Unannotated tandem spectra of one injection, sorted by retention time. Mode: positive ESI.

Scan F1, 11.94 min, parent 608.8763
<peaks>
mz:200.9553 ab:539
mz:226.9512 ab:919
mz:227.9526 ab:207
mz:265.9643 ab:355
mz:268.9364 ab:200
mz:270.9799 ab:253
mz:336.9271 ab:999
mz:337.9369 ab:188
mz:362.9250 ab:219
mz:401.9429 ab:259
mz:404.9195 ab:287
mz:405.9110 ab:268
mz:406.9513 ab:271
mz:441.9416 ab:176
</peaks>

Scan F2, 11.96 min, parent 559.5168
<peaks>
mz:200.9484 ab:48
mz:217.9211 ab:42
mz:219.1037 ab:42
mz:221.0434 ab:41
mz:226.9520 ab:201
mz:230.9276 ab:44
mz:231.9388 ab:42
mz:268.9453 ab:39
mz:278.9453 ab:52
mz:294.9367 ab:51
mz:343.0813 ab:45
mz:352.8858 ab:40
mz:404.3642 ab:39
mz:559.5198 ab:999
</peaks>

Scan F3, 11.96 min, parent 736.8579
<peaks>
mz:158.9668 ab:154
mz:226.9539 ab:999
mz:265.9620 ab:149
mz:294.9442 ab:235
mz:362.9294 ab:649
mz:362.9952 ab:165
mz:430.9130 ab:907
mz:431.9107 ab:144
mz:462.8805 ab:157
mz:498.9005 ab:709
mz:566.8876 ab:348
mz:634.8648 ab:319
mz:634.8966 ab:288
mz:669.3752 ab:149
</peaks>

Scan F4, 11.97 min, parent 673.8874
<peaks>
mz:197.9764 ab:234
mz:198.9595 ab:160
mz:200.9541 ab:999
mz:226.9532 ab:694
mz:238.1232 ab:169
mz:243.9442 ab:210
mz:265.9622 ab:744
mz:293.1689 ab:202
mz:336.9283 ab:391
mz:371.2469 ab:160
mz:404.9247 ab:290
mz:430.9096 ab:181
mz:437.1895 ab:210
mz:514.9012 ab:240
</peaks>

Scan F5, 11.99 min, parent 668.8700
<peaks>
mz:218.9224 ab:74
mz:226.9508 ab:999
mz:228.9552 ab:126
mz:294.9337 ab:183
mz:362.9242 ab:410
mz:383.8851 ab:79
mz:384.8801 ab:82
mz:430.9151 ab:401
mz:461.9055 ab:78
mz:494.9268 ab:86
mz:498.9132 ab:157
mz:566.8945 ab:111
mz:568.9322 ab:82
mz:634.8829 ab:145
</peaks>

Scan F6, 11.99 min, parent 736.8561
<peaks>
mz:158.9630 ab:243
mz:226.9474 ab:999
mz:227.9572 ab:230
mz:294.9381 ab:176
mz:362.9200 ab:393
mz:363.9382 ab:211
mz:430.9147 ab:749
mz:498.8979 ab:356
mz:502.9060 ab:152
mz:540.8810 ab:128
mz:566.8792 ab:195
mz:634.8788 ab:198
mz:702.8578 ab:241
mz:702.9006 ab:182
</peaks>

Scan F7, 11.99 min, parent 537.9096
<peaks>
mz:129.9883 ab:345
mz:158.9618 ab:287
mz:162.9425 ab:207
mz:174.9377 ab:154
mz:197.9720 ab:302
mz:200.9497 ab:999
mz:226.9525 ab:679
mz:227.9505 ab:185
mz:265.9640 ab:231
mz:282.2738 ab:404
mz:299.3014 ab:231
mz:307.1577 ab:191
mz:391.8927 ab:176
mz:535.5895 ab:237
</peaks>

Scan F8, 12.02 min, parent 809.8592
<peaks>
mz:135.1039 ab:214
mz:150.1285 ab:999
mz:158.9636 ab:207
mz:226.9508 ab:470
mz:242.9214 ab:319
mz:265.9576 ab:365
mz:294.9351 ab:283
mz:362.9256 ab:345
mz:363.1985 ab:223
mz:401.9383 ab:368
mz:430.9103 ab:384
mz:469.9187 ab:408
mz:472.8997 ab:283
mz:720.9432 ab:233
</peaks>

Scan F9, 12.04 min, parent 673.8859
<peaks>
mz:129.9894 ab:346
mz:158.9652 ab:271
mz:159.9744 ab:180
mz:200.9492 ab:532
mz:226.9509 ab:999
mz:226.9850 ab:202
mz:265.9649 ab:372
mz:270.9717 ab:186
mz:281.1058 ab:180
mz:294.9375 ab:473
mz:325.0041 ab:183
mz:336.9264 ab:888
mz:393.2880 ab:297
mz:671.5735 ab:180
</peaks>

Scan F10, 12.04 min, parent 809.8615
<peaks>
mz:150.1278 ab:999
mz:151.1316 ab:193
mz:207.1457 ab:186
mz:226.9514 ab:942
mz:227.9455 ab:329
mz:266.9669 ab:212
mz:362.9235 ab:219
mz:401.9362 ab:305
mz:404.9169 ab:372
mz:430.9129 ab:269
mz:432.9136 ab:189
mz:469.9423 ab:219
mz:567.8956 ab:193
mz:634.8784 ab:236
</peaks>

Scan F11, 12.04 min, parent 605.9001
<peaks>
mz:129.9922 ab:218
mz:158.9612 ab:310
mz:162.9356 ab:165
mz:197.9723 ab:197
mz:200.9489 ab:610
mz:226.9511 ab:999
mz:264.9644 ab:162
mz:265.9588 ab:958
mz:266.9604 ab:368
mz:336.9222 ab:342
mz:401.9414 ab:174
mz:490.9875 ab:165
mz:540.8880 ab:162
mz:563.3234 ab:180
</peaks>

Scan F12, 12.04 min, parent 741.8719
<peaks>
mz:158.9700 ab:270
mz:174.9464 ab:241
mz:197.9776 ab:215
mz:200.9486 ab:283
mz:226.9517 ab:999
mz:242.9249 ab:286
mz:265.9653 ab:849
mz:294.9390 ab:403
mz:333.9519 ab:215
mz:336.9247 ab:553
mz:381.2979 ab:202
mz:430.9212 ab:306
mz:447.9007 ab:225
mz:472.9048 ab:397
</peaks>

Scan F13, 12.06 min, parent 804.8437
<peaks>
mz:90.9750 ab:196
mz:158.8842 ab:192
mz:158.9624 ab:635
mz:159.9672 ab:189
mz:226.9546 ab:790
mz:265.9799 ab:196
mz:362.9268 ab:450
mz:430.9139 ab:999
mz:498.9058 ab:433
mz:566.8863 ab:216
mz:566.9258 ab:203
mz:634.8890 ab:388
mz:702.8616 ab:271
mz:770.8563 ab:433
</peaks>

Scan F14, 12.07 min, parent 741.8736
<peaks>
mz:158.9640 ab:244
mz:200.9542 ab:278
mz:226.9507 ab:999
mz:265.9624 ab:624
mz:294.9365 ab:286
mz:333.9527 ab:176
mz:336.9254 ab:221
mz:362.9311 ab:425
mz:401.9420 ab:179
mz:404.9158 ab:179
mz:430.9083 ab:221
mz:469.9314 ab:303
mz:472.9073 ab:365
mz:503.9006 ab:191
</peaks>

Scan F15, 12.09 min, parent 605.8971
<peaks>
mz:129.9858 ab:314
mz:200.9504 ab:999
mz:200.9908 ab:157
mz:226.9494 ab:767
mz:226.9945 ab:195
mz:241.0524 ab:154
mz:265.9613 ab:529
mz:266.9631 ab:154
mz:268.9597 ab:151
mz:336.9297 ab:157
mz:339.1919 ab:154
mz:366.9028 ab:145
mz:394.8952 ab:177
mz:469.0360 ab:218
</peaks>

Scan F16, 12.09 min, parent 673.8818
<peaks>
mz:123.0421 ab:217
mz:129.9866 ab:449
mz:158.9642 ab:666
mz:200.9505 ab:503
mz:226.9512 ab:999
mz:242.9283 ab:200
mz:264.8483 ab:207
mz:265.9638 ab:513
mz:301.2380 ab:200
mz:336.9316 ab:482
mz:338.0603 ab:217
mz:362.9202 ab:323
mz:401.9366 ab:190
mz:671.6110 ab:197
</peaks>

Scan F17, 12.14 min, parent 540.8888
<peaks>
mz:135.0049 ab:239
mz:158.9601 ab:475
mz:200.9518 ab:999
mz:226.9521 ab:457
mz:228.9536 ab:181
mz:265.9616 ab:169
mz:269.9771 ab:169
mz:271.9493 ab:129
mz:282.2787 ab:227
mz:317.1628 ab:147
mz:341.9904 ab:162
mz:363.2070 ab:181
mz:538.5678 ab:236
mz:539.3441 ab:181
</peaks>

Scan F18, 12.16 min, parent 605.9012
<peaks>
mz:106.9560 ab:135
mz:128.9521 ab:138
mz:129.9861 ab:242
mz:158.9625 ab:143
mz:175.0383 ab:179
mz:200.9510 ab:999
mz:200.9821 ab:157
mz:221.9784 ab:132
mz:226.9493 ab:828
mz:249.1616 ab:149
mz:251.1226 ab:151
mz:265.9608 ab:583
mz:361.1607 ab:129
mz:379.9154 ab:135
</peaks>

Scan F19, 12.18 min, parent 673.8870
<peaks>
mz:158.9638 ab:357
mz:197.9749 ab:189
mz:200.9512 ab:667
mz:226.9516 ab:999
mz:231.0866 ab:168
mz:265.9610 ab:878
mz:266.9710 ab:242
mz:294.9292 ab:242
mz:336.9291 ab:410
mz:362.9266 ab:298
mz:363.9417 ab:192
mz:430.9222 ab:301
mz:447.8867 ab:195
mz:515.8969 ab:208
</peaks>

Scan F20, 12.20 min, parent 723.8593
<peaks>
mz:125.0295 ab:189
mz:158.9641 ab:309
mz:200.9505 ab:383
mz:226.9497 ab:999
mz:338.9297 ab:204
mz:362.9266 ab:306
mz:430.9221 ab:275
mz:472.9025 ab:189
mz:518.9829 ab:210
mz:566.8990 ab:186
mz:608.8790 ab:195
mz:676.8611 ab:269
mz:685.4448 ab:260
mz:686.4454 ab:226
</peaks>

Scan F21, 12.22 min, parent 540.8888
<peaks>
mz:135.0021 ab:133
mz:154.0916 ab:105
mz:197.9754 ab:97
mz:200.9529 ab:999
mz:201.9604 ab:107
mz:226.9523 ab:378
mz:242.9267 ab:277
mz:249.1839 ab:99
mz:257.9365 ab:97
mz:265.9648 ab:105
mz:314.0651 ab:135
mz:362.9258 ab:119
mz:408.9138 ab:97
mz:506.8746 ab:138
</peaks>

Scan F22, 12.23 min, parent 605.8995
<peaks>
mz:129.9866 ab:246
mz:158.9662 ab:321
mz:198.9813 ab:182
mz:200.9532 ab:783
mz:221.9727 ab:172
mz:226.9517 ab:793
mz:232.0563 ab:206
mz:239.9316 ab:199
mz:242.9249 ab:402
mz:265.9604 ab:999
mz:336.9223 ab:304
mz:362.9258 ab:182
mz:442.8646 ab:189
mz:535.3572 ab:175
</peaks>

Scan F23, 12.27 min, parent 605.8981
<peaks>
mz:129.9886 ab:456
mz:158.9678 ab:163
mz:197.9725 ab:285
mz:200.9540 ab:569
mz:226.9531 ab:999
mz:235.1503 ab:206
mz:246.1871 ab:154
mz:265.9612 ab:601
mz:299.9201 ab:154
mz:336.9317 ab:244
mz:361.1734 ab:154
mz:362.9229 ab:197
mz:363.2756 ab:160
mz:366.1984 ab:189
</peaks>

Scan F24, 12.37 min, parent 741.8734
<peaks>
mz:132.9861 ab:194
mz:200.9495 ab:303
mz:226.9520 ab:830
mz:265.9638 ab:999
mz:266.9621 ab:250
mz:294.9393 ab:290
mz:336.9296 ab:818
mz:362.9293 ab:390
mz:369.0913 ab:225
mz:401.9416 ab:237
mz:404.9144 ab:384
mz:430.9063 ab:253
mz:498.9368 ab:184
mz:610.8373 ab:200
</peaks>

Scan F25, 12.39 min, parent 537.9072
<peaks>
mz:90.9791 ab:108
mz:129.9919 ab:108
mz:150.1335 ab:130
mz:158.9634 ab:309
mz:200.9506 ab:999
mz:226.9514 ab:201
mz:265.9647 ab:164
mz:298.9210 ab:153
mz:302.9966 ab:99
mz:333.1507 ab:97
mz:336.9502 ab:119
mz:465.2656 ab:112
mz:475.2955 ab:127
mz:535.3698 ab:101
</peaks>

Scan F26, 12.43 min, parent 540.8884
<peaks>
mz:107.9549 ab:208
mz:129.9880 ab:350
mz:135.0035 ab:158
mz:158.9615 ab:344
mz:178.9862 ab:164
mz:181.0851 ab:140
mz:197.9715 ab:164
mz:200.9508 ab:999
mz:226.9482 ab:850
mz:227.9604 ab:149
mz:265.1068 ab:177
mz:265.9684 ab:186
mz:267.1196 ab:168
mz:509.3955 ab:161
</peaks>

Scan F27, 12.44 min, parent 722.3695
<peaks>
mz:226.9528 ab:999
mz:251.1322 ab:160
mz:253.1230 ab:163
mz:265.9654 ab:335
mz:294.9305 ab:255
mz:352.3201 ab:185
mz:362.9346 ab:632
mz:378.8975 ab:185
mz:381.2904 ab:182
mz:430.9168 ab:498
mz:447.8947 ab:348
mz:566.9003 ab:182
mz:676.8734 ab:227
mz:702.8615 ab:294
</peaks>

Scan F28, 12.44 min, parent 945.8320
<peaks>
mz:226.9502 ab:999
mz:265.9607 ab:214
mz:362.9270 ab:484
mz:401.9255 ab:264
mz:404.9227 ab:287
mz:424.8784 ab:204
mz:469.9286 ab:250
mz:472.9107 ab:314
mz:540.8856 ab:274
mz:566.8930 ab:217
mz:605.8967 ab:428
mz:703.8608 ab:200
mz:719.8511 ab:207
mz:770.8277 ab:200
</peaks>

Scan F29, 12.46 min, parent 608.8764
<peaks>
mz:151.1483 ab:222
mz:158.9654 ab:368
mz:200.9501 ab:996
mz:226.9510 ab:805
mz:242.9234 ab:307
mz:265.9614 ab:426
mz:312.8980 ab:222
mz:336.9266 ab:999
mz:362.9287 ab:443
mz:379.8994 ab:232
mz:401.9381 ab:249
mz:402.9345 ab:286
mz:404.9103 ab:498
mz:515.8925 ab:413
</peaks>

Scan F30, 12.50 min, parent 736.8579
<peaks>
mz:158.9635 ab:359
mz:193.0824 ab:87
mz:226.9519 ab:999
mz:295.3662 ab:87
mz:362.9303 ab:395
mz:430.9113 ab:834
mz:498.9046 ab:299
mz:503.9702 ab:87
mz:531.0689 ab:112
mz:566.8915 ab:283
mz:608.8635 ab:93
mz:624.8582 ab:92
mz:634.8760 ab:148
mz:702.8710 ab:127
</peaks>

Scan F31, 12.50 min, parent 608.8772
<peaks>
mz:158.9639 ab:150
mz:178.9755 ab:155
mz:226.9518 ab:999
mz:242.9230 ab:161
mz:243.9462 ab:150
mz:265.9622 ab:350
mz:266.9621 ab:203
mz:270.9769 ab:150
mz:287.1301 ab:190
mz:336.9283 ab:414
mz:404.9156 ab:456
mz:430.9120 ab:293
mz:472.9029 ab:240
mz:572.8569 ab:153
</peaks>

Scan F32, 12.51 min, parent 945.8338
<peaks>
mz:226.9518 ab:999
mz:228.9619 ab:180
mz:362.9297 ab:317
mz:362.9682 ab:180
mz:430.9160 ab:341
mz:467.9876 ab:159
mz:472.8901 ab:227
mz:498.9021 ab:164
mz:537.9088 ab:262
mz:605.9068 ab:164
mz:608.8821 ab:198
mz:646.8732 ab:166
mz:838.9187 ab:156
mz:906.8293 ab:166
</peaks>

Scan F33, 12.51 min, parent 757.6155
<peaks>
mz:226.9487 ab:999
mz:294.9463 ab:251
mz:336.9255 ab:630
mz:352.8976 ab:310
mz:362.9313 ab:478
mz:401.9441 ab:254
mz:420.8868 ab:285
mz:430.9093 ab:549
mz:469.9198 ab:236
mz:472.9013 ab:267
mz:619.5410 ab:428
mz:702.8864 ab:183
mz:755.4781 ab:301
mz:757.6180 ab:534
</peaks>

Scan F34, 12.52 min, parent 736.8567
<peaks>
mz:158.9625 ab:284
mz:226.9502 ab:999
mz:294.9369 ab:166
mz:330.0417 ab:86
mz:345.1575 ab:97
mz:354.8976 ab:93
mz:362.9287 ab:449
mz:430.9114 ab:590
mz:431.9133 ab:156
mz:465.2038 ab:93
mz:498.9062 ab:230
mz:502.8975 ab:144
mz:566.8873 ab:217
mz:704.8654 ab:161
</peaks>

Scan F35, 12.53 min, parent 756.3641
<peaks>
mz:129.9866 ab:183
mz:226.9490 ab:999
mz:284.9014 ab:159
mz:294.9335 ab:307
mz:362.0720 ab:159
mz:362.9280 ab:180
mz:382.1561 ab:159
mz:469.9273 ab:206
mz:498.9042 ab:268
mz:537.9144 ab:218
mz:634.8636 ab:248
mz:666.8347 ab:159
mz:685.4484 ab:168
mz:741.8700 ab:197
</peaks>

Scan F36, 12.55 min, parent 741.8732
<peaks>
mz:129.9892 ab:195
mz:158.9636 ab:174
mz:174.9344 ab:218
mz:200.9534 ab:395
mz:226.9068 ab:192
mz:226.9501 ab:999
mz:265.9646 ab:735
mz:336.9256 ab:320
mz:362.9264 ab:462
mz:401.9283 ab:224
mz:404.9134 ab:401
mz:430.9167 ab:215
mz:566.8889 ab:197
mz:570.8555 ab:183
</peaks>

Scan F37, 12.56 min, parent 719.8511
<peaks>
mz:158.9587 ab:263
mz:197.9746 ab:144
mz:226.9523 ab:999
mz:242.9235 ab:149
mz:243.9412 ab:260
mz:265.9608 ab:270
mz:267.1228 ab:162
mz:362.9262 ab:450
mz:379.9238 ab:142
mz:407.2651 ab:147
mz:411.0775 ab:136
mz:430.9197 ab:317
mz:472.8947 ab:149
mz:541.8969 ab:142
</peaks>

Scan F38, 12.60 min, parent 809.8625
<peaks>
mz:90.9787 ab:170
mz:150.1270 ab:566
mz:158.9630 ab:266
mz:174.9336 ab:176
mz:201.9488 ab:208
mz:226.9519 ab:999
mz:265.9633 ab:372
mz:294.9375 ab:263
mz:333.9509 ab:269
mz:362.9261 ab:725
mz:401.9385 ab:185
mz:404.9119 ab:306
mz:430.9129 ab:534
mz:770.8726 ab:205
</peaks>

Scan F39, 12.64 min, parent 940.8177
<peaks>
mz:158.9686 ab:120
mz:226.9509 ab:999
mz:227.9578 ab:125
mz:362.9272 ab:326
mz:430.9180 ab:162
mz:498.9051 ab:157
mz:531.9283 ab:116
mz:566.8852 ab:199
mz:634.8684 ab:109
mz:635.8925 ab:122
mz:702.8486 ab:122
mz:703.8555 ab:120
mz:770.8488 ab:129
mz:825.8185 ab:111
</peaks>

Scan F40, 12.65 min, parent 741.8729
<peaks>
mz:197.9750 ab:317
mz:200.9513 ab:410
mz:226.9526 ab:983
mz:265.9623 ab:673
mz:268.9741 ab:259
mz:336.9231 ab:999
mz:362.9252 ab:194
mz:404.9133 ab:249
mz:413.2652 ab:239
mz:430.9158 ab:330
mz:446.8862 ab:207
mz:498.9022 ab:223
mz:566.8997 ab:327
mz:652.8766 ab:197
</peaks>

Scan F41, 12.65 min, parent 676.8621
<peaks>
mz:158.9643 ab:269
mz:200.9515 ab:305
mz:226.9496 ab:999
mz:265.9656 ab:347
mz:336.9267 ab:514
mz:337.9539 ab:206
mz:401.9411 ab:249
mz:404.9197 ab:406
mz:405.9217 ab:190
mz:430.9125 ab:291
mz:472.8993 ab:233
mz:557.0547 ab:216
mz:634.8652 ab:197
mz:650.8442 ab:200
</peaks>

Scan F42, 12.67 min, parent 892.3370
<peaks>
mz:226.9509 ab:999
mz:265.9628 ab:271
mz:362.9201 ab:570
mz:430.9069 ab:271
mz:446.7888 ab:171
mz:480.8880 ab:199
mz:566.8854 ab:311
mz:613.1484 ab:152
mz:624.8531 ab:159
mz:673.9418 ab:233
mz:686.2058 ab:171
mz:690.9371 ab:159
mz:692.8155 ab:159
mz:770.9089 ab:149
</peaks>

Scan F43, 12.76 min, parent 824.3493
<peaks>
mz:129.9900 ab:190
mz:226.9517 ab:999
mz:227.9646 ab:196
mz:294.9287 ab:187
mz:362.9331 ab:389
mz:417.9233 ab:177
mz:430.9146 ab:566
mz:498.9096 ab:205
mz:533.2115 ab:212
mz:537.9238 ab:177
mz:566.9210 ab:177
mz:582.9551 ab:187
mz:635.8897 ab:234
mz:770.8550 ab:196
</peaks>

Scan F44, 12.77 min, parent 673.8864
<peaks>
mz:158.9630 ab:278
mz:197.9840 ab:185
mz:200.9507 ab:448
mz:226.9528 ab:748
mz:242.9323 ab:217
mz:243.9387 ab:143
mz:265.9652 ab:999
mz:336.9256 ab:194
mz:362.9290 ab:367
mz:364.9322 ab:140
mz:401.9353 ab:165
mz:430.9083 ab:150
mz:438.9470 ab:140
mz:603.3210 ab:145
</peaks>

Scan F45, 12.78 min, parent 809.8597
<peaks>
mz:150.1250 ab:310
mz:226.9487 ab:999
mz:265.9619 ab:509
mz:294.9348 ab:236
mz:336.9225 ab:283
mz:362.9239 ab:456
mz:364.9246 ab:306
mz:404.9108 ab:363
mz:420.8861 ab:226
mz:430.9142 ab:596
mz:431.9159 ab:220
mz:447.8896 ab:253
mz:469.9262 ab:483
mz:540.8958 ab:293
</peaks>

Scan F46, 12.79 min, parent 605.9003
<peaks>
mz:129.9891 ab:233
mz:131.9930 ab:133
mz:197.9735 ab:269
mz:200.9496 ab:753
mz:221.9804 ab:151
mz:226.9486 ab:999
mz:227.9593 ab:151
mz:233.0565 ab:135
mz:265.9601 ab:773
mz:267.1118 ab:158
mz:268.9625 ab:176
mz:311.9332 ab:156
mz:546.3882 ab:143
mz:603.4321 ab:148
</peaks>

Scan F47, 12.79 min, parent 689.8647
<peaks>
mz:158.9622 ab:270
mz:226.9489 ab:999
mz:227.9533 ab:228
mz:336.9299 ab:199
mz:362.9259 ab:516
mz:404.9085 ab:199
mz:420.8758 ab:510
mz:430.9096 ab:252
mz:469.9196 ab:157
mz:502.8831 ab:178
mz:537.9407 ab:166
mz:540.8792 ab:219
mz:605.9230 ab:163
mz:619.5455 ab:213
</peaks>

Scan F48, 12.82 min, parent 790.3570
<peaks>
mz:193.0905 ab:177
mz:226.9506 ab:999
mz:270.9714 ab:180
mz:311.9230 ab:190
mz:362.9260 ab:331
mz:363.9456 ab:197
mz:383.1104 ab:187
mz:429.1506 ab:275
mz:430.9131 ab:305
mz:447.9114 ab:518
mz:514.8778 ab:269
mz:566.8920 ab:288
mz:634.8669 ab:193
mz:722.5890 ab:187
</peaks>

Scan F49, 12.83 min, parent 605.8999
<peaks>
mz:129.9879 ab:221
mz:158.9652 ab:598
mz:200.9536 ab:999
mz:226.9508 ab:714
mz:227.9498 ab:180
mz:243.9431 ab:190
mz:262.9386 ab:184
mz:265.8802 ab:173
mz:265.9605 ab:584
mz:304.9812 ab:207
mz:334.9584 ab:177
mz:336.9264 ab:177
mz:337.9261 ab:187
mz:430.9316 ab:180
</peaks>

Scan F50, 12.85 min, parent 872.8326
<peaks>
mz:90.9749 ab:145
mz:158.9623 ab:135
mz:226.9517 ab:999
mz:228.9656 ab:164
mz:294.9313 ab:181
mz:362.9297 ab:355
mz:422.9003 ab:135
mz:430.9131 ab:485
mz:498.9064 ab:242
mz:565.7784 ab:164
mz:567.8938 ab:184
mz:702.8745 ab:220
mz:770.8445 ab:257
mz:838.8478 ab:240
</peaks>

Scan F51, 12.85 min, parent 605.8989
<peaks>
mz:129.9860 ab:551
mz:130.9944 ab:190
mz:158.9643 ab:474
mz:174.9361 ab:172
mz:200.9525 ab:999
mz:226.9532 ab:528
mz:228.9575 ab:213
mz:242.9241 ab:202
mz:249.1665 ab:228
mz:265.9617 ab:587
mz:336.9345 ab:199
mz:378.9163 ab:172
mz:400.9451 ab:219
mz:440.3852 ab:181
</peaks>

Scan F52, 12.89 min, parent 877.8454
<peaks>
mz:158.9650 ab:312
mz:200.9544 ab:381
mz:226.9510 ab:999
mz:227.9640 ab:230
mz:242.9265 ab:397
mz:265.9608 ab:312
mz:294.9352 ab:294
mz:362.9313 ab:469
mz:401.9373 ab:224
mz:430.9109 ab:545
mz:469.9252 ab:605
mz:634.8755 ab:285
mz:744.8370 ab:236
mz:875.7000 ab:257
</peaks>

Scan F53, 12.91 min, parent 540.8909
<peaks>
mz:135.0052 ab:314
mz:158.9630 ab:168
mz:160.9643 ab:161
mz:175.0324 ab:161
mz:197.9671 ab:314
mz:200.9525 ab:999
mz:203.0972 ab:149
mz:226.9503 ab:402
mz:228.9610 ab:174
mz:235.1943 ab:161
mz:243.9297 ab:168
mz:408.8997 ab:152
mz:515.2402 ab:177
mz:538.3676 ab:186
</peaks>

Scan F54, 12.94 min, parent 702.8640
<peaks>
mz:158.9869 ab:94
mz:226.9835 ab:999
mz:227.9849 ab:38
mz:294.9831 ab:124
mz:362.9785 ab:295
mz:363.9834 ab:35
mz:430.9745 ab:139
mz:431.9816 ab:31
mz:498.9740 ab:21
mz:566.9629 ab:26
</peaks>

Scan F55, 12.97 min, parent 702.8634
<peaks>
mz:158.9803 ab:69
mz:226.9738 ab:999
mz:227.9750 ab:117
mz:294.9704 ab:134
mz:362.9626 ab:297
mz:430.9555 ab:207
mz:431.9677 ab:25
mz:432.9576 ab:25
mz:498.9549 ab:40
</peaks>

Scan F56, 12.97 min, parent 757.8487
<peaks>
mz:158.9863 ab:260
mz:226.9737 ab:999
mz:294.9686 ab:132
mz:352.9339 ab:232
mz:362.9556 ab:482
mz:401.9775 ab:141
mz:430.9518 ab:218
mz:485.9733 ab:178
mz:488.9163 ab:232
mz:498.9469 ab:187
mz:608.9451 ab:178
mz:702.9313 ab:137
mz:723.8990 ab:130
mz:744.9373 ab:209
</peaks>

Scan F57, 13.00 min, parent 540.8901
<peaks>
mz:128.9483 ab:97
mz:135.0009 ab:97
mz:158.9630 ab:142
mz:200.9545 ab:999
mz:226.9507 ab:334
mz:265.9637 ab:446
mz:266.9659 ab:79
mz:268.9605 ab:112
mz:270.9753 ab:130
mz:336.9283 ab:295
mz:362.9296 ab:115
mz:379.9135 ab:136
mz:409.2375 ab:79
mz:538.5969 ab:125
</peaks>

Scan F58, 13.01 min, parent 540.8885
<peaks>
mz:159.9720 ab:187
mz:199.0909 ab:163
mz:200.9532 ab:999
mz:226.9542 ab:494
mz:227.9606 ab:152
mz:243.9310 ab:157
mz:252.1048 ab:160
mz:265.9989 ab:174
mz:270.9768 ab:212
mz:294.9370 ab:152
mz:336.9276 ab:356
mz:378.9779 ab:160
mz:404.9209 ab:288
mz:430.9057 ab:261
</peaks>

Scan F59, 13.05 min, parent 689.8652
<peaks>
mz:158.9619 ab:336
mz:216.9378 ab:299
mz:226.9502 ab:999
mz:265.9607 ab:398
mz:336.9206 ab:493
mz:352.8994 ab:456
mz:362.9276 ab:734
mz:404.9132 ab:390
mz:430.9089 ab:278
mz:485.8847 ab:274
mz:499.9127 ab:240
mz:540.8856 ab:373
mz:608.8803 ab:294
mz:676.8433 ab:307
</peaks>

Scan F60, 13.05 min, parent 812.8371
<peaks>
mz:150.1238 ab:227
mz:176.9312 ab:166
mz:226.9482 ab:999
mz:404.9278 ab:174
mz:430.9184 ab:309
mz:446.8979 ab:177
mz:469.9253 ab:317
mz:472.8958 ab:328
mz:540.8979 ab:471
mz:608.8661 ab:410
mz:608.9044 ab:258
mz:610.8999 ab:163
mz:787.8625 ab:267
mz:810.5944 ab:152
</peaks>

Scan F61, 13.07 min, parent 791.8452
<peaks>
mz:158.9669 ab:153
mz:226.9502 ab:999
mz:228.9504 ab:109
mz:294.9434 ab:122
mz:362.9261 ab:342
mz:404.9166 ab:153
mz:430.9069 ab:264
mz:432.9202 ab:115
mz:447.9009 ab:146
mz:472.9009 ab:150
mz:498.9120 ab:169
mz:540.8915 ab:189
mz:566.8895 ab:173
mz:702.8685 ab:139
</peaks>

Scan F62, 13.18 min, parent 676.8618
<peaks>
mz:200.9512 ab:166
mz:226.9507 ab:544
mz:242.9220 ab:385
mz:336.9262 ab:999
mz:362.9250 ab:173
mz:378.8955 ab:203
mz:404.9140 ab:771
mz:430.9095 ab:301
mz:472.9021 ab:523
mz:498.8940 ab:236
mz:540.8806 ab:178
mz:566.8857 ab:216
mz:582.8735 ab:127
mz:634.8735 ab:116
</peaks>

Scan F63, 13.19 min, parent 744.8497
<peaks>
mz:200.9522 ab:793
mz:226.9503 ab:999
mz:227.1795 ab:131
mz:242.9211 ab:170
mz:294.9366 ab:155
mz:336.9260 ab:763
mz:362.9265 ab:135
mz:378.9089 ab:121
mz:404.9162 ab:241
mz:430.9105 ab:345
mz:437.8314 ab:130
mz:472.8930 ab:354
mz:498.8930 ab:119
mz:566.8843 ab:159
</peaks>

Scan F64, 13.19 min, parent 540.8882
<peaks>
mz:106.9488 ab:41
mz:140.0701 ab:40
mz:158.9642 ab:130
mz:174.9404 ab:46
mz:200.9522 ab:999
mz:226.9508 ab:325
mz:242.9211 ab:42
mz:268.9471 ab:40
mz:279.1067 ab:44
mz:295.1198 ab:57
mz:315.1976 ab:43
mz:362.9250 ab:69
mz:446.9102 ab:53
mz:447.3016 ab:46
</peaks>

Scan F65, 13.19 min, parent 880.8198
<peaks>
mz:226.9503 ab:999
mz:242.9230 ab:217
mz:362.9213 ab:280
mz:472.9003 ab:169
mz:498.9051 ab:182
mz:540.8967 ab:237
mz:566.8904 ab:145
mz:582.8550 ab:141
mz:608.8757 ab:141
mz:609.8842 ab:172
mz:676.8659 ab:232
mz:744.8602 ab:339
mz:746.8740 ab:169
mz:809.5743 ab:159
</peaks>

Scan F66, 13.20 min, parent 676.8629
<peaks>
mz:158.9630 ab:240
mz:174.9379 ab:165
mz:200.9519 ab:999
mz:201.9545 ab:106
mz:226.9528 ab:595
mz:227.9731 ab:92
mz:242.9247 ab:105
mz:268.9365 ab:109
mz:336.9273 ab:724
mz:337.9277 ab:101
mz:362.9297 ab:245
mz:404.9149 ab:89
mz:430.9125 ab:97
mz:498.9123 ab:132
</peaks>

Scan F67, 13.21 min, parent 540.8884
<peaks>
mz:158.9645 ab:280
mz:197.0774 ab:68
mz:200.9512 ab:999
mz:201.9507 ab:70
mz:226.9511 ab:277
mz:227.9580 ab:68
mz:242.9251 ab:98
mz:244.9272 ab:126
mz:262.9183 ab:67
mz:336.9307 ab:78
mz:395.1642 ab:73
mz:446.8617 ab:73
mz:471.7511 ab:74
mz:475.3326 ab:105
</peaks>

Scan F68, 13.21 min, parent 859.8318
<peaks>
mz:158.9644 ab:225
mz:226.9505 ab:999
mz:294.9604 ab:154
mz:362.9258 ab:302
mz:430.9163 ab:156
mz:498.9038 ab:192
mz:540.9058 ab:187
mz:544.8956 ab:223
mz:566.8871 ab:184
mz:582.8911 ab:169
mz:583.8573 ab:210
mz:634.8597 ab:156
mz:770.8680 ab:338
mz:814.7560 ab:149
</peaks>

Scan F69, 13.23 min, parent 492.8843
<peaks>
mz:158.9617 ab:92
mz:200.9430 ab:61
mz:220.9348 ab:999
mz:226.9513 ab:157
mz:238.9436 ab:112
mz:242.9347 ab:62
mz:278.9151 ab:61
mz:288.9220 ab:535
mz:293.9017 ab:58
mz:350.8908 ab:78
mz:352.9078 ab:62
mz:433.1940 ab:61
mz:491.2884 ab:58
mz:491.3193 ab:63
</peaks>

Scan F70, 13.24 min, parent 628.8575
<peaks>
mz:158.9628 ab:61
mz:200.9472 ab:43
mz:220.9329 ab:172
mz:226.9494 ab:189
mz:266.0967 ab:40
mz:288.9231 ab:999
mz:289.7574 ab:40
mz:289.9242 ab:61
mz:294.9330 ab:37
mz:356.9069 ab:69
mz:398.8938 ab:47
mz:418.8767 ab:42
mz:421.9066 ab:42
mz:424.8931 ab:56
</peaks>

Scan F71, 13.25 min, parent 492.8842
<peaks>
mz:201.9120 ab:88
mz:203.9135 ab:100
mz:216.9230 ab:80
mz:220.9354 ab:999
mz:221.9359 ab:109
mz:222.9349 ab:75
mz:238.9189 ab:81
mz:282.9144 ab:73
mz:288.9233 ab:777
mz:330.9262 ab:84
mz:350.8880 ab:81
mz:466.8661 ab:89
mz:491.2310 ab:83
mz:491.3342 ab:84
</peaks>

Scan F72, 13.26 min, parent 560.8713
<peaks>
mz:90.9825 ab:77
mz:158.9631 ab:179
mz:210.0693 ab:85
mz:220.9341 ab:586
mz:226.9527 ab:116
mz:238.9470 ab:83
mz:288.9208 ab:999
mz:289.9258 ab:126
mz:290.9220 ab:70
mz:350.8924 ab:175
mz:354.8892 ab:84
mz:378.8971 ab:87
mz:402.8484 ab:73
mz:418.8886 ab:85
</peaks>

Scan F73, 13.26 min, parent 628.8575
<peaks>
mz:158.9647 ab:313
mz:220.9336 ab:89
mz:224.9332 ab:66
mz:226.9499 ab:63
mz:262.9279 ab:60
mz:282.9077 ab:68
mz:288.9241 ab:999
mz:292.9131 ab:59
mz:350.8996 ab:104
mz:356.9120 ab:127
mz:360.8782 ab:60
mz:418.8738 ab:118
mz:424.8993 ab:143
mz:498.8826 ab:58
</peaks>

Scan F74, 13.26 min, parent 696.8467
<peaks>
mz:148.9428 ab:65
mz:158.9649 ab:152
mz:220.9350 ab:239
mz:226.9527 ab:197
mz:243.9407 ab:65
mz:270.9788 ab:77
mz:288.9236 ab:999
mz:289.9249 ab:134
mz:341.9354 ab:68
mz:352.9003 ab:72
mz:356.9169 ab:99
mz:423.9897 ab:72
mz:463.9209 ab:66
mz:472.8755 ab:77
</peaks>

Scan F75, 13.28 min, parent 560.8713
<peaks>
mz:158.9645 ab:155
mz:220.9351 ab:695
mz:226.9544 ab:338
mz:286.9458 ab:155
mz:288.9234 ab:999
mz:290.9207 ab:304
mz:305.8984 ab:147
mz:331.9373 ab:185
mz:336.8869 ab:163
mz:350.8964 ab:147
mz:370.8901 ab:163
mz:398.8503 ab:152
mz:441.8904 ab:208
mz:470.8658 ab:177
</peaks>

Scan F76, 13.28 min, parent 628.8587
<peaks>
mz:220.9382 ab:286
mz:226.9585 ab:172
mz:242.9255 ab:106
mz:262.9313 ab:108
mz:288.9243 ab:999
mz:289.9235 ab:171
mz:304.8899 ab:113
mz:326.9848 ab:108
mz:330.9120 ab:155
mz:354.8848 ab:102
mz:374.8792 ab:102
mz:418.8773 ab:145
mz:468.8439 ab:108
mz:539.7976 ab:99
</peaks>

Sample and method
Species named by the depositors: Scleractinia
Instrument: maXis
Preparation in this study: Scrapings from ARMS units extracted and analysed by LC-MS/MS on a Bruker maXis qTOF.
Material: ARMS unit scrapings
Setting: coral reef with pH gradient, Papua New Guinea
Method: maXis qTOF LC-MS
Dataset: Papua New Guinea pH gradient ARMS
MassIVE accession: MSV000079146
